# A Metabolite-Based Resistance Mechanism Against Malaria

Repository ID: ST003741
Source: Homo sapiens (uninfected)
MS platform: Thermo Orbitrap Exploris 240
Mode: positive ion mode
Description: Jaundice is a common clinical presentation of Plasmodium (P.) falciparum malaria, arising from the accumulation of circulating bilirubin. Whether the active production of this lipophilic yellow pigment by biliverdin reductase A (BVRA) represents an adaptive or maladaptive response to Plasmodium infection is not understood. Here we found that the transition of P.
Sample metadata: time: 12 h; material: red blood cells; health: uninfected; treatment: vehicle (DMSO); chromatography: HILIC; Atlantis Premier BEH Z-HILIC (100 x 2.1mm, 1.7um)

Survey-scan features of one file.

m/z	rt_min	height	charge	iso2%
616.209	1.83	1.6e5	-	-
200.091	1.83	7.1e4	-	-
176.074	1.84	1.7e5	-	-
118.122	1.84	1.0e5	-	-
190.047	1.84	5.9e4	-	-
783.234	1.86	4.9e5	1	14
293.149	1.86	2.0e5	1	-
212.072	1.86	1.7e5	-	-
168.062	1.88	8.0e4	-	-
266.113	1.88	7.4e4	-	-
377.134	1.88	6.6e4	-	-
168.061	1.89	9.2e4	-	-
184.097	1.91	1.4e5	-	-
168.069	1.91	6.9e4	-	-
616.209	1.92	1.4e5	-	-
176.074	1.97	6.1e5	1	6
180.081	1.97	5.4e5	1	5
230.095	1.97	1.2e5	-	-
258.170	2.01	2.2e5	1	-
266.138	2.01	1.4e5	-	-
322.143	2.03	6.6e4	-	-
160.108	2.04	9.7e4	-	-
194.117	2.06	1.9e5	-	-
314.181	2.06	1.0e5	-	-
116.107	2.06	6.9e4	-	-
97.076	2.07	1.6e5	-	-
81.017	2.09	2.5e5	-	-
353.047	2.11	7.8e4	-	-
244.154	2.12	2.5e5	1	-
267.145	2.12	6.6e4	-	-
194.117	2.14	1.9e5	-	-
692.185	2.14	1.8e5	1	-
616.209	2.15	1.1e5	-	-
274.139	2.15	8.3e4	-	-
100.112	2.17	1.5e5	-	-
380.256	2.17	6.4e4	-	-
83.060	2.21	2.4e5	-	-
152.070	2.28	1.9e5	1	-
347.123	2.28	1.8e5	1	-
120.065	2.28	1.2e5	-	-
195.122	2.34	4.4e5	-	-
281.105	2.34	2.6e5	1	31
198.160	2.34	1.7e5	1	-
192.159	2.40	1.1e5	-	-
83.060	2.41	2.6e5	-	-
99.091	2.46	7.8e4	-	-
83.060	2.48	2.6e5	-	-
75.100	2.49	1.1e5	-	-
137.041	2.49	6.5e4	-	-
181.083	2.51	4.2e5	-	-
208.133	2.51	1.7e5	1	-
200.085	2.52	2.4e5	1	-
196.983	2.52	1.0e5	-	-
83.060	2.54	3.2e5	-	-
181.009	2.54	1.1e5	-	-
76.039	2.55	3.0e5	-	-
162.129	2.57	9.1e4	1	-
175.004	2.57	7.2e4	-	-
137.041	2.58	1.5e5	-	-
295.165	2.58	9.2e4	-	-
137.042	2.60	3.8e5	-	-
137.050	2.61	3.8e5	-	-
83.060	2.61	3.2e5	-	-
137.052	2.61	9.3e4	-	-
175.998	2.61	6.3e4	-	-
183.107	2.63	8.2e4	-	-
750.219	2.63	6.1e4	-	-
465.042	2.64	7.2e4	-	-
355.063	2.66	6.0e5	1	-
177.000	2.66	2.7e5	1	-
274.081	2.66	7.7e4	-	-
290.196	2.66	6.6e4	-	-
251.139	2.68	3.1e5	1	-
94.065	2.68	2.5e5	-	-
202.180	2.68	1.9e5	-	-
311.040	2.68	1.2e5	-	-
258.953	2.68	6.3e4	-	-
466.302	2.68	6.2e4	1	-
158.154	2.69	1.1e5	-	-
195.099	2.69	1.0e5	-	-
170.081	2.71	1.9e5	-	-
375.009	2.71	6.9e4	-	-
114.066	2.72	1.9e5	-	-
137.050	2.72	1.3e5	-	-
265.118	2.72	1.1e5	-	-
160.114	2.72	7.1e4	-	-
84.081	2.74	1.7e5	-	-
94.065	2.75	4.9e5	1	-
337.132	2.75	3.0e5	1	-
118.086	2.75	2.5e5	-	-
118.061	2.75	6.3e4	-	-
226.101	2.80	2.6e5	1	-
287.154	2.85	7.4e4	1	-
192.105	2.85	6.7e4	-	-
651.144	2.86	1.1e5	1	36
172.133	2.88	2.6e5	-	-
163.123	2.88	1.0e5	-	-
76.039	2.89	3.0e5	-	-
130.159	2.89	2.5e5	-	-
214.118	2.89	6.3e4	-	-
200.085	2.95	3.7e5	1	-
194.117	2.95	1.8e5	-	-
76.039	2.97	3.1e5	-	-
83.060	2.97	2.7e5	-	-
247.134	2.97	1.3e5	-	-
246.187	2.98	7.0e4	-	-
700.137	2.98	6.7e4	-	-
247.131	2.98	5.9e4	-	-
172.133	3.00	2.4e5	-	-
248.141	3.00	2.2e5	-	-
194.117	3.01	1.8e5	-	-
167.092	3.01	1.2e5	-	-
247.152	3.03	2.4e5	1	-
218.131	3.05	9.5e4	-	-
862.312	3.06	1.8e5	1	18
61.786	3.06	7.5e4	-	-
685.166	3.06	6.0e4	-	-
269.126	3.08	3.0e5	-	-
248.141	3.08	2.5e5	-	-
201.138	3.08	2.4e5	1	-
493.280	3.08	1.6e5	-	-
291.133	3.08	7.6e4	-	-
245.128	3.11	3.1e5	1	11
305.197	3.11	2.8e5	-	-
276.180	3.11	1.9e5	1	-
194.117	3.11	1.8e5	-	-
76.039	3.12	3.3e5	-	-
285.099	3.12	2.0e5	1	-
61.048	3.12	1.7e5	-	-
291.181	3.12	1.0e5	1	-
420.331	3.12	6.2e4	-	-
111.091	3.14	2.8e5	1	-
123.055	3.14	2.2e5	-	-
301.094	3.14	6.6e4	-	-
132.102	3.15	2.1e5	-	-
261.123	3.15	6.1e4	-	-
285.120	3.17	1.1e5	1	-
174.149	3.17	8.2e4	-	-
360.202	3.17	7.7e4	-	-
194.117	3.18	1.9e5	-	-
240.102	3.18	9.2e4	-	-
130.159	3.20	2.5e5	-	-
83.060	3.23	2.9e5	-	-
144.982	3.26	1.6e5	-	-
60.081	3.28	3.4e5	-	-
194.117	3.28	2.0e5	-	-
171.149	3.29	2.9e5	-	-
76.039	3.31	2.9e5	-	-
60.081	3.32	3.8e5	-	-
83.060	3.32	2.6e5	-	-
219.136	3.32	1.4e5	-	-
185.128	3.32	1.0e5	-	-
220.145	3.34	1.7e5	-	-
69.045	3.34	6.8e4	-	-
172.133	3.35	1.9e5	-	-
60.081	3.37	4.1e5	-	-
61.084	3.37	7.6e4	-	-
375.321	3.40	1.1e5	1	-
148.114	3.43	1.8e5	-	-
76.039	3.46	3.0e5	-	-
708.510	3.48	8.9e4	-	-
224.164	3.48	6.1e4	-	-
104.104	3.52	4.8e5	-	-
104.119	3.55	8.2e4	-	-
279.133	3.55	7.3e4	-	-
147.117	3.62	1.9e5	-	-
149.117	3.62	6.0e4	-	-
284.206	3.65	1.3e5	-	-
276.101	3.66	1.0e5	-	-
207.206	3.68	8.9e4	-	-
104.135	3.68	7.0e4	-	-
104.090	3.68	5.9e4	-	-
243.183	3.75	6.0e4	-	-
104.112	3.78	1.4e5	-	-
104.097	3.78	8.8e4	-	-
104.110	3.80	2.6e5	-	-
186.149	3.80	2.3e5	-	-
104.109	3.82	5.7e5	-	-
104.110	3.82	2.9e5	-	-
104.114	3.82	9.6e4	-	-
130.097	3.82	8.2e4	-	-
102.128	3.86	1.6e5	-	-
194.117	3.86	1.5e5	-	-
237.046	3.88	1.1e5	-	-
214.143	3.89	1.4e5	1	-
198.149	3.97	8.4e4	-	-
194.117	3.99	1.8e5	-	-
292.096	3.99	6.2e4	-	-
160.128	4.02	8.3e4	-	-
75.055	4.05	6.2e4	-	-
281.149	4.06	1.0e5	-	-
130.159	4.09	2.5e5	-	-
160.129	4.09	8.2e4	-	-
195.122	4.14	4.2e5	-	-
273.138	4.16	1.5e5	1	-
111.091	4.17	2.5e5	-	-
137.046	4.19	4.5e5	1	-
172.133	4.19	2.2e5	-	-
393.338	4.19	1.0e5	-	-
174.149	4.19	7.3e4	-	-
123.941	4.19	7.0e4	-	-
152.118	4.19	6.9e4	-	-
388.316	4.19	6.5e4	-	-
374.301	4.20	2.7e5	1	-
291.070	4.20	2.0e5	1	-
375.321	4.20	1.9e5	1	-
307.043	4.20	1.6e5	1	11
168.065	4.20	1.3e5	-	-
107.967	4.20	7.9e4	-	-
269.088	4.22	4.3e5	1	-
144.982	4.22	1.7e5	-	-
187.152	4.22	1.1e5	-	-
201.975	4.22	9.7e4	-	-
313.125	4.22	8.5e4	-	-
651.145	4.22	8.5e4	1	39
101.059	4.23	2.4e5	-	-
160.129	4.23	1.4e5	-	-
654.131	4.23	8.0e4	-	-
160.137	4.25	1.3e5	1	64
206.121	4.25	1.2e5	1	-
259.123	4.25	7.1e4	-	-
287.154	4.26	8.1e4	1	-
194.117	4.28	2.0e5	-	-
195.122	4.29	4.1e5	-	-
83.060	4.29	2.3e5	-	-
76.077	4.31	9.1e4	-	-
160.136	4.32	1.0e5	-	-
111.091	4.51	2.7e5	-	-
184.108	4.51	7.2e4	-	-
130.159	4.53	2.5e5	-	-
88.075	4.53	1.7e5	-	-
100.112	4.53	1.2e5	-	-
194.117	4.54	2.0e5	-	-
365.127	4.56	1.2e5	-	-
260.124	4.56	1.0e5	-	-
118.086	4.59	3.1e5	-	-
72.081	4.59	1.3e5	-	-
111.055	4.59	6.0e4	-	-
707.490	4.60	9.4e4	1	-
195.122	4.63	4.6e5	-	-
104.107	4.68	3.7e5	-	-
205.120	4.68	1.2e5	-	-
139.119	4.70	2.7e5	-	-
172.133	4.70	2.6e5	-	-
166.081	4.73	8.5e4	-	-
86.096	4.74	4.9e5	-	-
382.179	4.74	8.3e4	-	-
706.219	4.74	7.1e4	-	-
204.116	4.76	3.0e5	-	-
246.090	4.76	2.9e5	1	-
172.133	4.76	2.8e5	-	-
495.342	4.80	8.4e4	-	-
192.123	4.82	3.8e5	1	35
76.039	4.82	3.3e5	-	-
120.102	4.82	9.0e4	-	-
198.160	4.82	6.8e4	-	-
204.081	4.82	6.7e4	-	-
476.306	4.82	6.3e4	-	-
79.021	4.83	4.4e5	-	-
781.254	4.83	4.1e5	1	-
281.149	4.83	2.4e5	1	-
166.090	4.83	1.8e5	-	-
166.081	4.83	1.5e5	-	-
196.094	4.83	1.1e5	-	-
204.133	4.83	1.0e5	-	-
172.101	4.83	7.5e4	-	-
103.054	4.83	5.9e4	-	-
60.044	4.85	5.5e5	-	-
200.128	4.85	4.4e5	-	-
302.116	4.85	3.2e5	1	-
787.274	4.85	1.6e5	-	-
166.082	4.85	1.4e5	-	-
212.106	4.85	9.7e4	-	-
207.130	4.85	8.2e4	-	-
158.117	4.87	2.7e5	-	-
224.128	4.87	1.1e5	-	-
204.110	4.87	1.0e5	-	-
336.169	4.87	8.3e4	-	-
210.049	4.88	7.3e4	-	-
152.056	4.90	5.0e5	1	-
171.103	4.90	3.6e5	-	-
174.038	4.90	3.6e5	-	-
149.059	4.90	1.8e5	-	-
204.107	4.90	1.7e5	-	-
188.128	4.90	1.5e5	-	-
205.132	4.90	8.0e4	-	-
341.243	4.90	7.2e4	-	-
155.080	4.90	6.8e4	-	-
783.260	4.90	6.6e4	-	-
137.071	4.91	3.7e5	1	-
204.112	4.91	3.4e5	-	-
204.105	4.91	1.1e5	-	-
167.083	4.91	9.9e4	-	-
788.277	4.91	8.0e4	-	-
293.135	4.91	7.6e4	-	-
226.024	4.91	6.0e4	-	-
172.110	4.94	1.8e5	-	-
204.162	4.94	1.5e5	-	-
116.070	4.94	1.3e5	-	-
168.093	4.94	1.1e5	-	-
131.049	4.94	9.2e4	-	-
139.122	4.94	7.8e4	-	-
166.082	4.96	9.4e4	-	-
226.180	4.96	6.6e4	-	-
256.300	4.96	6.2e4	-	-
190.143	4.99	7.7e4	-	-
184.144	4.99	6.3e4	-	-
195.122	5.00	4.4e5	-	-
243.170	5.00	1.2e5	-	-
244.190	5.00	7.6e4	-	-
663.452	5.00	6.3e4	-	-
85.027	5.02	1.1e5	-	-
615.183	5.02	7.9e4	-	-
182.129	5.02	7.0e4	-	-
162.112	5.04	7.4e4	-	-
85.028	5.05	2.7e5	-	-
114.066	5.05	2.5e5	-	-
133.099	5.05	1.7e5	-	-
680.479	5.05	1.1e5	1	-
204.045	5.05	8.3e4	-	-
102.090	5.05	6.3e4	-	-
145.049	5.07	2.2e5	-	-
619.163	5.07	1.5e5	-	-
749.276	5.07	1.1e5	-	-
206.123	5.07	6.8e4	-	-
745.274	5.08	7.6e4	-	-
132.099	5.10	4.7e5	-	-
407.238	5.10	1.7e5	1	-
754.287	5.10	7.9e4	-	-
275.053	5.10	7.8e4	-	-
319.222	5.10	7.6e4	-	-
769.251	5.10	6.1e4	-	-
92.110	5.11	5.4e5	-	-
158.117	5.11	4.8e5	-	-
118.086	5.11	3.4e5	-	-
173.128	5.11	7.7e4	-	-
620.166	5.11	7.5e4	-	-
176.066	5.11	6.7e4	-	-
204.131	5.13	5.6e5	1	-
138.116	5.13	2.6e5	-	-
461.358	5.13	2.2e5	1	-
133.099	5.13	2.1e5	-	-
201.131	5.13	1.6e5	-	-
144.982	5.13	1.6e5	-	-
64.016	5.13	1.1e5	-	-
100.112	5.13	9.5e4	-	-
319.116	5.13	9.5e4	-	-
341.098	5.14	5.9e4	-	-
132.105	5.16	3.7e5	-	-
139.122	5.16	8.4e4	-	-
269.088	5.16	5.9e4	-	-
204.135	5.17	3.0e5	-	-
132.107	5.17	9.8e4	-	-
90.055	5.20	1.7e5	-	-
204.108	5.20	1.6e5	-	-
85.028	5.20	1.5e5	-	-
307.044	5.20	8.7e4	-	-
146.980	5.20	8.4e4	-	-
139.122	5.20	7.8e4	-	-
294.156	5.20	7.4e4	-	-
204.133	5.22	3.2e5	-	-
132.106	5.22	2.6e5	-	-
184.985	5.22	2.5e5	-	-
204.138	5.22	1.9e5	-	-
242.079	5.22	9.7e4	-	-
243.279	5.22	7.5e4	-	-
100.112	5.24	1.2e5	-	-
204.079	5.25	1.0e5	-	-
204.166	5.25	7.7e4	-	-
204.169	5.25	7.2e4	-	-
104.107	5.27	1.8e5	-	-
226.105	5.27	6.7e4	-	-
202.144	5.28	2.5e5	-	-
195.122	5.30	4.3e5	-	-
111.091	5.30	3.2e5	-	-
194.117	5.30	1.8e5	-	-
159.149	5.30	9.8e4	-	-
263.168	5.31	4.4e5	-	-
160.097	5.31	6.9e4	-	-
192.123	5.33	5.4e5	-	-
374.301	5.33	1.0e5	1	-
202.155	5.34	2.4e5	-	-
146.980	5.34	6.8e4	-	-
368.219	5.34	6.2e4	-	-
79.021	5.36	3.2e5	-	-
142.086	5.36	1.2e5	-	-
336.170	5.36	6.2e4	-	-
195.122	5.37	3.9e5	-	-
171.149	5.37	3.1e5	-	-
139.122	5.37	9.4e4	-	-
330.088	5.37	8.3e4	-	-
182.057	5.39	3.1e5	-	-
194.117	5.39	1.6e5	-	-
122.071	5.39	1.0e5	-	-
260.106	5.39	7.8e4	-	-
347.217	5.42	1.1e5	-	-
132.099	5.44	2.0e5	-	-
122.071	5.45	1.2e5	-	-
700.137	5.45	7.3e4	-	-
217.154	5.45	6.4e4	-	-
